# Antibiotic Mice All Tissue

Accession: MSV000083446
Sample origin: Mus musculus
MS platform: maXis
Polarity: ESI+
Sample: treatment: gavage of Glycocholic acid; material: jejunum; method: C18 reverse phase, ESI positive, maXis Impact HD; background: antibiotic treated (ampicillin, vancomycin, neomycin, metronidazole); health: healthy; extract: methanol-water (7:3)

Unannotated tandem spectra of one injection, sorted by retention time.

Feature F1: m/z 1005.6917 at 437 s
<peaks>
(104.1092,2)
(184.0730,44)
(185.0792,5)
(341.3066,6)
(482.3251,8)
(483.3327,3)
(520.3417,2)
(522.3553,5)
(524.3693,100)
(525.3242,3)
(525.3734,23)
(526.3774,4)
(546.3544,16)
(547.3483,4)
</peaks>

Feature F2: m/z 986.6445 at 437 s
<peaks>
(104.1091,9)
(184.0365,6)
(184.0742,100)
(185.0717,4)
(195.1191,3)
(199.1069,3)
(233.1523,3)
(268.1336,3)
(317.0844,3)
(330.1656,3)
(341.2976,3)
(342.3117,3)
(421.2708,3)
(462.2706,3)
(482.3131,5)
(490.3291,3)
(504.3071,10)
(505.3191,4)
(506.3041,4)
(508.2927,5)
(518.3298,7)
(521.3318,3)
(522.3572,9)
(524.3743,90)
(525.3326,4)
(525.3807,24)
(526.3303,4)
(526.3631,5)
(526.3942,7)
(545.3414,3)
(546.3500,11)
(547.3685,4)
(980.2424,3)
</peaks>

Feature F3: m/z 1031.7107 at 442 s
<peaks>
(104.1064,5)
(184.0695,10)
(407.2690,4)
(506.3610,4)
(510.3515,4)
(524.3762,100)
(525.3763,37)
(526.3685,7)
(546.3505,6)
</peaks>

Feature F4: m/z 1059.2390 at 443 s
<peaks>
(104.1079,6)
(229.1612,2)
(524.2578,3)
(524.3737,100)
(525.3783,24)
(526.3892,5)
(546.3610,21)
(547.3564,6)
(1047.6017,3)
(1047.7458,49)
(1048.7494,35)
(1049.7478,9)
</peaks>

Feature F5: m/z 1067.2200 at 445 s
<peaks>
(104.1067,22)
(468.3409,9)
(524.3767,36)
(525.3840,6)
(538.3911,12)
(546.3592,100)
(547.3594,26)
(548.3629,10)
</peaks>

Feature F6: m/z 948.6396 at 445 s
<peaks>
(104.1090,15)
(184.0749,14)
(506.3564,7)
(524.3755,100)
(525.3730,24)
(526.3839,6)
(546.3578,4)
</peaks>

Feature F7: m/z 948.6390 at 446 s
<peaks>
(104.1083,9)
(184.0744,13)
(341.3117,5)
(466.3242,5)
(482.3236,3)
(506.3606,4)
(524.2436,2)
(524.3737,100)
(525.3740,22)
(526.3842,4)
(546.3552,6)
</peaks>

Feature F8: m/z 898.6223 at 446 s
<peaks>
(104.1078,14)
(105.1123,2)
(184.0766,3)
(487.2785,28)
(488.2856,9)
(489.2910,5)
(496.3666,2)
(546.2255,2)
(546.3561,100)
(547.3573,30)
(548.3718,2)
(649.5394,2)
</peaks>

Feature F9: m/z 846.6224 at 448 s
<peaks>
(97.0986,2)
(104.1080,45)
(110.0716,4)
(141.0956,3)
(149.1305,2)
(169.0250,2)
(169.0961,2)
(184.0737,6)
(355.3256,3)
(391.2132,2)
(459.2265,3)
(483.0775,2)
(487.2790,28)
(488.2944,7)
(506.3133,2)
(518.3432,3)
(524.3265,2)
(536.2365,3)
(546.3561,100)
(547.2193,2)
(547.3587,14)
(547.4116,3)
(548.3467,5)
</peaks>

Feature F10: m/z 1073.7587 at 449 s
<peaks>
(104.0790,4)
(104.1096,32)
(163.1108,3)
(183.9661,5)
(184.0733,23)
(232.0844,4)
(398.3221,3)
(421.2734,3)
(456.3435,3)
(466.2916,4)
(466.3262,5)
(524.3744,100)
(525.3794,39)
(526.3908,4)
(533.3714,4)
(546.2959,5)
(546.3533,26)
(550.2759,5)
(550.3387,14)
(550.3917,87)
(551.3192,4)
(551.4024,42)
(552.4073,5)
(562.2820,4)
(562.3298,4)
(572.3746,5)
(645.4009,5)
(646.3972,4)
(728.5811,4)
(1069.7415,7)
(1073.7683,33)
</peaks>

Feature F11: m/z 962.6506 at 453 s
<peaks>
(104.1084,18)
(184.0750,15)
(185.0718,2)
(341.3057,4)
(496.3455,2)
(506.3606,3)
(520.3375,3)
(522.3578,5)
(524.3734,100)
(525.3760,35)
(526.3854,3)
(527.3895,2)
</peaks>

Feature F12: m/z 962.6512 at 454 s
<peaks>
(104.1063,8)
(184.0732,18)
(461.2575,4)
(506.3680,3)
(518.3209,2)
(519.3210,3)
(520.3248,2)
(522.3615,7)
(523.3661,2)
(524.3746,100)
(525.3779,34)
(526.3822,7)
</peaks>

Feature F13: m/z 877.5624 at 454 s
<peaks>
(104.1091,3)
(155.0112,6)
(183.0414,100)
(184.0455,5)
(201.0525,12)
(313.2247,3)
(313.2748,62)
(314.2796,11)
(421.2716,23)
(422.2795,5)
(423.2811,2)
(439.3638,6)
(546.3594,4)
(547.3634,3)
</peaks>

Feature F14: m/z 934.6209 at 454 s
<peaks>
(104.1097,4)
(183.0410,3)
(184.0499,3)
(184.0748,12)
(186.0771,2)
(199.0173,3)
(216.0688,3)
(228.1331,3)
(313.2561,2)
(324.3242,3)
(328.2086,4)
(355.3224,28)
(356.1902,3)
(356.3271,4)
(421.0063,3)
(436.2711,3)
(478.3350,18)
(479.3317,5)
(492.3704,2)
(493.3388,2)
(494.3314,3)
(496.2399,2)
(496.2744,4)
(496.3402,100)
(497.3458,25)
(498.3556,3)
</peaks>

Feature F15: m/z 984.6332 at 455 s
<peaks>
(104.1073,17)
(461.2673,2)
(483.2543,2)
(485.2724,2)
(487.2824,8)
(488.2831,4)
(496.3231,2)
(532.3812,2)
(543.3264,2)
(544.3497,4)
(545.3386,3)
(546.3564,100)
(547.3582,24)
(548.3627,7)
(550.3941,17)
</peaks>

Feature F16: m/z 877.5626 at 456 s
<peaks>
(155.0118,8)
(183.0426,100)
(184.0470,4)
(201.0534,14)
(313.2749,81)
(314.2766,15)
(421.2729,30)
(422.2734,8)
(439.3685,4)
(546.3597,5)
(547.3623,2)
</peaks>

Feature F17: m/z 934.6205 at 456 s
<peaks>
(104.0883,4)
(104.1081,11)
(105.1074,4)
(109.1048,2)
(175.1464,3)
(183.0413,6)
(183.0948,3)
(184.0729,19)
(185.0748,2)
(199.0168,3)
(243.1582,2)
(249.2253,2)
(257.1291,2)
(313.2751,5)
(355.3269,5)
(356.3258,3)
(380.1818,2)
(477.2315,2)
(478.3350,7)
(496.2261,2)
(496.3437,100)
(497.3491,25)
(498.3456,2)
(544.3506,3)
(603.3840,4)
</peaks>

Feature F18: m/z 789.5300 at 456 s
<peaks>
(148.9987,9)
(184.0743,96)
(185.0765,9)
(186.0798,2)
(461.1716,3)
(461.2650,100)
(462.2717,24)
(463.2718,5)
(603.5333,2)
</peaks>

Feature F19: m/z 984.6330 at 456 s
<peaks>
(104.1080,13)
(184.0676,5)
(313.2715,2)
(441.3357,2)
(461.2621,4)
(482.3213,2)
(485.2605,3)
(486.2454,2)
(487.2838,13)
(496.3477,3)
(504.8542,2)
(519.3339,2)
(524.3679,3)
(542.3331,4)
(544.3348,14)
(545.3447,6)
(546.2849,7)
(546.3563,100)
(547.3582,24)
(548.3655,5)
(549.2957,3)
(550.3929,13)
</peaks>

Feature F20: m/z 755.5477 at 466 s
<peaks>
(184.0734,19)
(377.2675,10)
(401.2679,100)
(402.2708,23)
(403.2753,3)
</peaks>

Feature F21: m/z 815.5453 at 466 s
<peaks>
(95.0607,3)
(97.0994,2)
(127.0167,6)
(155.0119,9)
(182.0809,4)
(183.0429,100)
(184.0440,3)
(184.0742,36)
(185.0777,3)
(201.0553,15)
(274.9913,3)
(313.2744,65)
(314.2802,9)
(337.2675,3)
(339.2905,3)
(344.1656,2)
(361.2742,2)
(385.2174,2)
(385.2766,3)
(401.2534,2)
(421.2707,14)
(438.2991,2)
(461.2708,18)
(462.2629,6)
(627.5371,4)
</peaks>

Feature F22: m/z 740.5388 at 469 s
<peaks>
(123.1178,6)
(127.1091,9)
(169.0560,6)
(175.1487,8)
(177.1648,6)
(184.0718,11)
(205.2007,8)
(245.0320,7)
(245.1479,7)
(245.2247,25)
(246.2308,19)
(263.2359,100)
(264.2412,11)
(304.2685,10)
(335.1702,8)
(337.2625,11)
(337.2867,13)
(338.2816,9)
(346.1546,6)
(355.1464,6)
(355.2780,9)
(384.2513,12)
(385.2586,8)
(409.1922,22)
(411.2009,39)
(412.2096,18)
(413.2083,31)
(415.2077,11)
(426.2497,7)
(591.3823,7)
(599.5038,10)
(600.5011,10)
(603.4612,6)
(603.5234,8)
(738.5275,21)
(740.5452,56)
</peaks>

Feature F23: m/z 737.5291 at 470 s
<peaks>
(122.0273,5)
(149.1322,2)
(167.1454,2)
(184.0715,15)
(245.2240,10)
(263.2355,22)
(264.2391,5)
(287.2398,3)
(335.1677,2)
(337.2794,10)
(338.2798,2)
(377.2670,43)
(378.2715,100)
(379.2762,78)
(380.2777,22)
(381.2862,3)
(383.2478,5)
(383.7508,3)
(384.2568,10)
(385.2678,2)
(386.7675,2)
(409.2037,5)
(410.2189,2)
(411.2057,10)
(412.2065,4)
(413.2054,4)
(414.1986,3)
(437.3174,2)
(734.5703,3)
(735.5756,2)
</peaks>

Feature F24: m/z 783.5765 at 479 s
<peaks>
(184.0737,47)
(403.2828,100)
(404.2860,26)
(405.2902,4)
</peaks>

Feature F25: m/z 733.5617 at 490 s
<peaks>
(104.1092,2)
(184.0739,84)
(185.0820,9)
(255.0401,2)
(353.2678,20)
(354.2724,4)
(377.2687,5)
(401.2733,13)
(402.2691,3)
(403.1794,3)
(403.2837,100)
(404.2221,4)
(404.2835,28)
(405.2893,2)
(591.5469,2)
</peaks>

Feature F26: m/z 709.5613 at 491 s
<peaks>
(184.0741,10)
(185.0766,2)
(353.2675,100)
(354.2699,20)
(355.2740,3)
(377.2664,16)
(378.2695,5)
(379.2827,69)
(380.2856,15)
(381.2899,3)
</peaks>

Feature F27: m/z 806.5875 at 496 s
<peaks>
(146.9807,2)
(183.0414,3)
(184.0730,100)
(185.0771,3)
(416.3132,4)
(450.2995,81)
(451.3022,17)
(452.3078,3)
</peaks>

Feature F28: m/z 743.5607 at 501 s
<peaks>
(95.0851,15)
(97.0972,6)
(105.0727,6)
(109.1015,8)
(184.0733,100)
(185.0782,10)
(215.1403,5)
(247.0291,7)
(247.2496,4)
(265.2527,16)
(266.2577,7)
(306.2891,10)
(307.2782,6)
(338.2699,5)
(339.2733,5)
(379.2867,4)
(380.2901,5)
(385.2704,12)
(386.3064,4)
(387.2813,4)
(388.2821,9)
(389.1699,4)
(411.2205,4)
(413.2253,9)
(461.3810,7)
(599.5110,6)
(600.5157,7)
(601.4503,6)
(601.5226,38)
(602.5311,11)
(603.4678,4)
(603.5395,39)
(604.5350,19)
(605.5371,5)
(606.5522,5)
(743.5655,88)
</peaks>

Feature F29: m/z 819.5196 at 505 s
<peaks>
(113.0273,7)
(131.0910,6)
(136.1109,8)
(139.1142,6)
(161.1342,7)
(184.0739,84)
(197.1324,5)
(211.1404,6)
(254.1140,5)
(258.1425,10)
(269.2333,6)
(293.2271,6)
(294.1382,6)
(337.2756,100)
(338.2789,31)
(361.2745,5)
(385.2722,31)
(386.2876,8)
(387.2772,10)
(401.2704,6)
(447.3201,6)
(459.2423,5)
(461.2822,11)
(463.2807,5)
(464.3649,6)
(465.3015,5)
(466.3255,5)
(475.3416,5)
(480.2701,6)
(635.4984,8)
</peaks>

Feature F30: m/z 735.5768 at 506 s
<peaks>
(134.0885,3)
(154.0946,3)
(155.0088,3)
(177.0621,3)
(184.0744,100)
(185.0749,9)
(306.2692,3)
(339.2935,3)
(377.0949,3)
(377.2268,4)
(377.2696,20)
(378.2760,6)
(379.2824,62)
(380.2850,25)
(411.2009,3)
(413.2478,2)
(417.1225,2)
(505.2350,3)
</peaks>

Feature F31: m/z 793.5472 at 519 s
<peaks>
(79.0510,4)
(109.9989,3)
(126.0184,10)
(143.0905,5)
(184.0724,100)
(185.0334,4)
(185.0733,11)
(186.0814,5)
(250.1640,3)
(299.2379,3)
(319.2253,4)
(337.2766,11)
(339.2833,6)
(341.3009,4)
(379.2823,4)
(426.3088,4)
(450.2565,3)
(457.2046,6)
(462.2695,3)
(472.3138,3)
(476.2865,4)
(480.2760,6)
(604.5464,8)
(651.5704,9)
(652.5500,6)
(791.4969,4)
</peaks>

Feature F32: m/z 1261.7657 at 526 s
<peaks>
(186.0744,9)
(204.0871,18)
(366.1396,100)
(367.1412,14)
(368.1421,2)
(572.5237,3)
</peaks>

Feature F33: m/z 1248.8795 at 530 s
<peaks>
(184.0730,66)
(185.0802,5)
(778.5412,3)
(779.5530,2)
(780.5573,11)
(781.5563,7)
(782.5710,100)
(783.4593,3)
(783.5791,52)
(784.5150,5)
(784.5828,16)
(785.5916,7)
(786.5948,10)
(787.5938,3)
(804.5630,2)
</peaks>

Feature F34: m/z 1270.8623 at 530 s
<peaks>
(184.0771,10)
(366.1439,4)
(728.5780,3)
(758.5511,4)
(803.5585,3)
(804.5565,100)
(805.5535,45)
(806.5497,15)
(807.5707,12)
(808.5811,15)
(809.6132,5)
(810.6463,3)
(1270.8529,3)
</peaks>

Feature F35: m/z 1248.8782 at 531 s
<peaks>
(184.0728,81)
(185.0763,7)
(780.5623,8)
(781.5775,5)
(782.3228,2)
(782.4413,2)
(782.5691,100)
(783.4945,2)
(783.5721,31)
(784.5748,15)
(785.5739,3)
(786.6012,12)
(787.6118,3)
</peaks>

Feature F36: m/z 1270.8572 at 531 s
<peaks>
(184.0699,6)
(783.5078,4)
(802.5187,11)
(804.5538,100)
(805.4372,7)
(805.5569,45)
(806.4763,4)
(806.5551,29)
(807.5479,8)
(808.5905,16)
(809.5720,6)
</peaks>

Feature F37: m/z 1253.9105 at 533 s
<peaks>
(184.0385,6)
(184.0735,100)
(186.0787,3)
(337.2758,4)
(338.2793,5)
(381.2966,4)
(603.5382,9)
(718.4663,3)
(782.4861,6)
(782.5715,33)
(783.4184,3)
(783.4509,5)
(783.5775,48)
(784.4019,6)
(784.5138,6)
(784.5868,22)
(785.5005,5)
(785.5728,14)
(786.5076,8)
(786.6022,71)
(787.6089,27)
(787.8724,3)
(788.5353,5)
(788.6290,13)
(789.6002,7)
</peaks>

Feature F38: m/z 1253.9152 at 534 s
<peaks>
(184.0732,100)
(185.0752,10)
(186.0889,5)
(603.5385,7)
(725.5476,5)
(772.5865,6)
(782.5771,28)
(783.4874,7)
(783.5790,38)
(784.4385,4)
(784.5770,31)
(785.5836,12)
(786.5032,4)
(786.5995,34)
(787.6046,44)
(788.6107,9)
(789.6220,5)
</peaks>

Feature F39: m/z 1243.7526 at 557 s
<peaks>
(138.0531,3)
(184.0764,2)
(186.0746,6)
(204.0846,23)
(205.0863,4)
(206.0904,2)
(366.0555,3)
(366.1398,100)
(367.1380,18)
(528.1926,3)
(536.5182,2)
(782.5830,4)
</peaks>

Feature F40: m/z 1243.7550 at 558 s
<peaks>
(186.0768,4)
(204.0865,20)
(366.1390,100)
(367.1416,20)
(368.1435,5)
(528.1927,3)
(782.5707,3)
</peaks>
